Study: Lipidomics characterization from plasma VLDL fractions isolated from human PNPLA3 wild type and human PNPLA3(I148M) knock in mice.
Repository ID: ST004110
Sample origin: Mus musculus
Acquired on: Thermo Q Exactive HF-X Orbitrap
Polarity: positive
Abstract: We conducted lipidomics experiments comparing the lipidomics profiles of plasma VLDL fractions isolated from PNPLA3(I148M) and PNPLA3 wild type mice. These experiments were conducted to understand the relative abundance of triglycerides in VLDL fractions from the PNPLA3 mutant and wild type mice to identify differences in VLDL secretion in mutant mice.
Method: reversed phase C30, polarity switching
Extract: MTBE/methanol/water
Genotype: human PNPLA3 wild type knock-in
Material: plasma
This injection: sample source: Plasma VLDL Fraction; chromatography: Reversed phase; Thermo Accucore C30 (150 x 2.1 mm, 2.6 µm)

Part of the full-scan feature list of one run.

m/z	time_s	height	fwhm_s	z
400.322	3	6.6e5	3	-
760.582	3	6.6e5	4	-
223.015	3	6.5e5	4	-
344.228	3	6.4e5	4	-
498.400	3	6.3e5	4	-
205.145	3	6.3e5	3	-
283.175	3	6.1e5	4	-
457.277	3	6.0e5	3	-
243.019	3	5.7e5	4	-
227.114	3	5.5e5	4	-
229.129	3	5.4e5	4	-
388.254	3	5.4e5	4	-
300.202	3	5.3e5	4	-
256.087	3	5.1e5	4	-
298.274	3	5.0e5	3	-
237.171	3	4.9e5	4	-
432.281	3	4.9e5	4	-
227.150	3	4.8e5	4	-
215.150	3	4.7e5	4	-
716.552	3	4.5e5	4	1
244.140	3	4.3e5	4	-
214.130	3	4.3e5	4	-
374.303	3	4.2e5	5	-
327.202	3	4.0e5	4	-
251.150	3	3.9e5	4	-
215.114	3	3.8e5	4	-
376.319	3	3.8e5	4	-
209.140	3	3.8e5	4	-
243.109	3	3.7e5	4	-
266.223	3	3.6e5	3	-
368.316	3	3.5e5	4	-
281.136	3	3.5e5	4	-
496.386	3	3.4e5	4	-
207.160	3	3.3e5	4	-
452.358	3	3.3e5	4	-
476.307	3	3.3e5	4	-
223.119	3	3.1e5	4	-
230.124	3	3.1e5	4	-
254.125	3	3.0e5	4	-
542.427	3	3.0e5	4	-
267.181	3	3.0e5	4	-
209.104	3	2.9e5	4	-
213.098	3	2.9e5	4	-
466.374	3	2.9e5	3	-
776.573	3	2.9e5	4	1
241.166	3	2.8e5	4	-
540.412	3	2.8e5	4	-
221.140	3	2.8e5	4	-
510.401	3	2.7e5	6	-
263.125	3	2.7e5	4	-
224.176	3	2.7e5	4	-
210.160	3	2.7e5	4	-
207.149	3	2.6e5	5	-
747.566	3	2.6e5	4	-
227.175	3	2.6e5	4	-
393.321	3	2.5e5	4	-
240.145	3	2.5e5	4	-
259.140	3	2.5e5	4	-
243.145	3	2.3e5	4	-
228.269	3	2.3e5	4	-
359.167	3	2.3e5	6	-
315.177	3	2.3e5	4	-
370.332	3	2.3e5	4	-
331.173	3	2.3e5	4	-
408.332	3	2.2e5	4	-
227.010	3	2.2e5	4	-
244.191	3	2.2e5	4	-
285.167	3	2.2e5	4	-
281.197	3	2.2e5	4	-
222.135	3	2.1e5	4	-
246.102	3	2.1e5	4	-
265.166	3	2.1e5	4	-
333.188	3	2.1e5	5	-
279.181	3	2.1e5	4	-
520.333	3	2.1e5	4	-
333.152	3	2.1e5	4	-
257.124	3	2.1e5	4	-
211.093	3	2.0e5	4	-
237.135	3	2.0e5	4	-
253.141	3	2.0e5	4	-
255.181	3	2.0e5	4	-
211.144	3	1.9e5	4	-
317.157	3	1.9e5	4	-
421.352	3	1.9e5	7	-
804.605	3	1.9e5	4	-
277.141	3	1.9e5	4	-
268.140	3	1.8e5	4	-
820.600	3	1.8e5	4	-
252.145	3	1.8e5	4	-
301.162	3	1.7e5	4	-
260.135	3	1.7e5	5	-
791.593	3	1.7e5	4	-
235.155	3	1.7e5	4	-
241.154	3	1.7e5	6	-
248.135	3	1.6e5	4	-
341.266	3	1.6e5	5	-
834.616	3	1.6e5	4	-
586.453	3	1.6e5	5	-
319.173	3	1.6e5	4	-
297.167	3	1.6e5	5	-
249.171	3	1.5e5	5	-
269.161	3	1.5e5	4	-
241.129	3	1.5e5	4	-
255.145	3	1.5e5	4	-
201.008	4	5.5e5	3	-
209.165	4	1.2e5	4	-
261.066	14	5.1e5	5	-
201.008	14	2.8e5	5	-
256.087	14	2.6e5	6	-
261.131	28	3.1e5	4	-
305.157	28	2.0e5	4	-
226.012	38	5.5e5	4	-
388.254	38	2.6e5	4	-
432.280	38	2.2e5	4	-
266.223	38	1.5e5	4	-
476.307	38	1.5e5	4	-
243.019	38	1.2e5	4	-
261.066	39	3.8e5	4	-
261.131	39	3.3e5	4	-
344.228	39	3.2e5	4	-
305.157	39	2.8e5	3	-
201.008	39	2.2e5	4	-
256.087	39	2.2e5	4	-
205.145	39	1.9e5	4	-
223.988	39	1.4e5	4	-
353.936	55	5.0e5	41	-
355.934	55	2.4e5	43	-
296.045	59	2.3e5	8	-
313.996	60	3.6e5	5	-
371.277	60	3.5e5	13	-
272.970	60	2.0e5	5	-
385.292	60	1.6e5	7	-
430.697	60	1.6e5	5	-
372.738	60	1.5e5	5	-
314.779	60	1.5e5	5	-
256.821	60	1.5e5	5	-
432.694	60	1.4e5	5	-
312.782	60	1.3e5	5	-
490.652	60	1.3e5	5	-
488.655	60	1.2e5	5	-
305.157	61	6.5e5	5	-
300.202	61	5.3e5	8	1
283.175	61	3.8e5	12	-
344.228	61	3.7e5	7	-
208.154	61	3.6e5	7	-
245.100	61	3.5e5	6	-
399.308	61	2.7e5	7	1
429.319	61	1.9e5	7	-
258.149	61	1.9e5	6	-
487.361	61	1.8e5	7	-
349.183	61	1.8e5	5	-
415.303	61	1.7e5	10	-
241.083	61	1.7e5	5	-
218.920	61	1.6e5	9	-
275.110	61	1.6e5	6	-
230.118	61	1.6e5	6	-
457.350	61	1.5e5	6	-
206.894	61	1.5e5	7	-
210.079	61	1.4e5	8	-
226.951	62	5.6e5	6	-
355.282	62	4.4e5	13	1
443.334	62	3.6e5	6	1
341.266	62	2.3e5	12	-
457.277	62	1.7e5	16	-
369.298	62	1.5e5	6	-
201.073	63	2.0e5	11	-
244.035	63	1.4e5	6	-
203.008	63	1.3e5	5	-
212.149	64	6.4e5	14	-
255.106	64	4.3e5	15	-
231.120	64	4.3e5	11	-
275.146	64	3.4e5	8	-
200.089	64	2.9e5	8	-
201.093	64	2.5e5	6	-
245.136	64	2.4e5	12	-
296.171	64	2.3e5	10	-
215.089	64	2.1e5	9	-
259.115	64	1.7e5	11	-
240.180	64	1.7e5	18	-
265.105	64	1.2e5	15	-
213.110	64	4.2e5	14	-
209.101	64	3.2e5	13	-
201.110	64	3.1e5	9	-
257.099	64	2.7e5	10	-
235.094	64	2.1e5	10	-
216.067	64	1.7e5	7	-
229.105	64	1.5e5	16	-
252.144	64	1.4e5	19	-
289.162	64	1.2e5	20	-
259.152	65	1.8e5	12	-
241.105	65	1.5e5	10	-
307.217	65	1.3e5	5	-
243.120	66	6.0e5	9	-
251.125	66	1.9e5	14	-
353.222	67	3.8e5	9	1
260.201	67	3.3e5	14	-
301.162	67	2.1e5	12	-
255.120	67	1.9e5	9	-
284.149	67	1.7e5	10	-
307.151	67	1.5e5	16	-
287.146	67	1.5e5	12	-
246.185	67	1.2e5	14	-
285.131	68	3.5e5	15	-
287.183	68	2.2e5	13	-
329.157	68	2.0e5	10	-
271.115	68	1.8e5	8	-
222.147	68	1.6e5	14	-
323.146	68	1.3e5	14	-
267.120	68	1.2e5	13	-
252.180	69	6.4e5	11	-
331.209	69	5.8e5	9	-
265.141	69	2.4e5	11	1
313.162	69	2.2e5	13	-
290.211	69	1.9e5	16	-
238.165	69	1.4e5	14	-
296.207	69	1.2e5	14	-
340.136	70	2.2e5	10	-
230.175	70	2.2e5	13	-
283.152	70	2.2e5	11	-
210.170	70	1.9e5	12	-
266.173	70	1.9e5	12	-
311.146	70	1.8e5	14	-
250.165	70	1.8e5	11	-
302.196	70	1.6e5	14	-
311.183	70	1.3e5	13	-
335.183	70	1.2e5	13	-
213.148	70	1.2e5	9	-
212.164	70	1.2e5	17	-
309.227	71	3.3e5	11	-
216.196	71	2.9e5	10	-
259.094	71	2.1e5	19	-
327.178	71	1.3e5	23	-
239.128	72	5.1e5	13	-
203.091	72	4.4e5	10	-
214.180	72	2.9e5	12	-
269.172	72	2.1e5	17	-
280.176	72	1.8e5	13	-
336.201	72	1.8e5	9	-
325.162	72	1.8e5	13	-
256.154	72	1.5e5	10	-
202.144	72	1.4e5	23	-
238.201	72	1.4e5	9	-
206.118	72	1.3e5	15	-
272.185	72	1.2e5	15	-
288.217	72	1.2e5	13	-
216.159	72	1.2e5	18	-
232.154	73	6.4e5	10	-
365.192	73	4.4e5	8	-
315.084	73	3.9e5	9	-
309.167	73	3.6e5	12	-
280.212	73	3.1e5	12	-
204.175	73	3.0e5	18	-
285.167	73	2.9e5	14	-
267.157	73	2.9e5	11	-
252.217	73	2.7e5	12	-
281.174	73	2.7e5	10	-
329.193	73	2.6e5	14	-
234.185	73	2.4e5	12	-
243.156	73	2.3e5	13	-
308.207	73	2.3e5	11	-
321.166	73	2.2e5	10	-
326.253	73	2.2e5	9	-
206.154	73	2.0e5	17	-
306.290	73	1.9e5	11	-
257.172	73	1.9e5	14	-
309.131	73	1.9e5	10	-
373.220	73	1.9e5	10	-
218.190	73	1.8e5	24	-
350.181	73	1.8e5	8	-
301.198	73	1.8e5	8	-
236.163	73	1.7e5	9	-
220.170	73	1.7e5	9	-
253.141	73	1.7e5	16	-
256.046	73	1.7e5	8	-
318.191	73	1.6e5	11	-
227.164	73	1.5e5	12	-
384.296	73	1.5e5	10	-
268.212	73	1.5e5	12	-
210.128	73	1.5e5	8	-
279.157	73	1.5e5	14	-
228.138	73	1.4e5	9	-
466.176	73	1.3e5	7	-
575.231	73	1.3e5	4	-
282.227	73	1.3e5	11	-
249.170	73	1.3e5	13	-
292.175	73	1.2e5	10	-
275.163	73	1.2e5	15	-
264.180	73	6.6e5	10	-
244.191	73	4.0e5	12	-
251.164	73	2.2e5	11	-
265.201	73	2.2e5	11	-
266.196	73	2.1e5	11	-
368.264	73	2.0e5	12	-
225.149	73	1.9e5	14	-
240.069	73	1.8e5	9	-
338.217	73	1.6e5	10	-
352.233	73	1.6e5	11	-
221.175	73	1.5e5	10	-
337.197	73	1.5e5	11	-
293.172	73	1.4e5	14	-
297.167	73	1.3e5	14	-
274.216	73	1.2e5	10	-
279.093	74	4.3e5	11	-
324.238	74	2.7e5	11	-
296.243	74	2.1e5	10	-
288.195	74	1.6e5	10	-
223.169	74	1.3e5	9	-
255.195	74	1.2e5	12	-
251.196	74	1.2e5	5	-
357.956	75	6.1e5	9	1
235.190	75	1.9e5	11	-
304.175	75	1.7e5	10	-
272.222	75	1.4e5	15	-
306.191	75	1.4e5	9	-
292.212	75	1.4e5	8	-
284.185	75	1.3e5	10	-
378.212	75	1.3e5	11	-
279.217	76	2.7e5	13	-
237.185	76	1.5e5	23	-
305.157	77	5.5e5	4	-
344.228	77	5.3e5	4	-
208.039	77	4.7e5	192	-
256.087	77	4.5e5	6	-
388.254	77	4.1e5	4	-
201.008	77	4.0e5	3	-
228.008	77	3.2e5	5	-
237.171	77	3.1e5	5	-
224.012	77	3.1e5	5	-
432.281	77	2.7e5	5	-
205.145	77	2.5e5	4	-
476.306	77	2.0e5	5	-
520.333	77	1.6e5	6	-
327.201	77	1.5e5	22	-
280.097	77	1.4e5	9	-
531.387	77	1.3e5	7	-
443.334	78	3.4e5	5	-
298.274	79	2.1e5	5	-
336.326	79	1.8e5	5	-
701.619	79	1.5e5	5	-
393.286	80	2.4e5	10	-
295.152	80	1.5e5	20	-
310.235	80	1.5e5	11	-
376.259	80	1.3e5	10	-
317.136	81	5.4e5	13	1
338.253	82	5.4e5	9	1
294.227	82	4.8e5	13	-
313.198	82	2.6e5	12	-
343.209	82	2.3e5	11	-
277.201	82	1.8e5	11	-
277.142	82	1.7e5	16	-
321.227	82	1.3e5	10	-
310.259	82	1.2e5	8	-
308.243	83	2.2e5	7	-
293.233	83	1.7e5	14	-
316.227	83	1.3e5	5	-
271.188	84	4.4e5	7	-
266.232	84	4.2e5	6	-
294.264	84	1.3e5	7	-
260.201	88	1.9e5	6	-
353.078	88	1.6e5	10	-
301.285	88	1.4e5	8	-
387.193	88	1.2e5	7	-
288.289	89	5.9e5	14	1
307.248	89	2.7e5	8	-
298.237	89	2.4e5	9	-
285.185	89	1.2e5	22	-
263.200	90	2.9e5	9	-
313.321	90	1.5e5	10	-
272.258	91	5.8e5	11	1
217.162	91	5.2e5	8	1
242.284	91	5.1e5	9	1
324.274	91	3.0e5	7	-
303.194	91	1.5e5	11	-
250.159	92	3.1e5	6	-
258.185	93	1.4e5	7	-
230.248	95	5.4e5	14	1
271.169	95	2.9e5	11	1
337.235	96	2.7e5	10	1
332.279	96	1.5e5	10	-
258.222	97	2.7e5	8	-
264.174	100	4.7e5	7	1
289.237	100	2.7e5	8	-
329.208	100	1.4e5	11	-
287.200	100	1.2e5	19	-
307.226	101	1.4e5	13	-
289.216	102	1.2e5	17	-
233.110	102	1.6e5	7	-
474.306	105	1.9e5	12	1
479.262	106	3.0e5	12	1
381.110	106	2.9e5	11	-
431.218	107	3.9e5	10	1
258.149	107	1.3e5	6	-
514.395	108	1.6e5	12	-
417.405	109	2.3e5	10	1
470.369	110	2.4e5	11	1
232.112	111	5.6e5	7	1
426.343	111	2.6e5	11	1
289.154	111	1.3e5	9	-
382.316	112	2.6e5	10	-
326.269	112	1.7e5	11	-
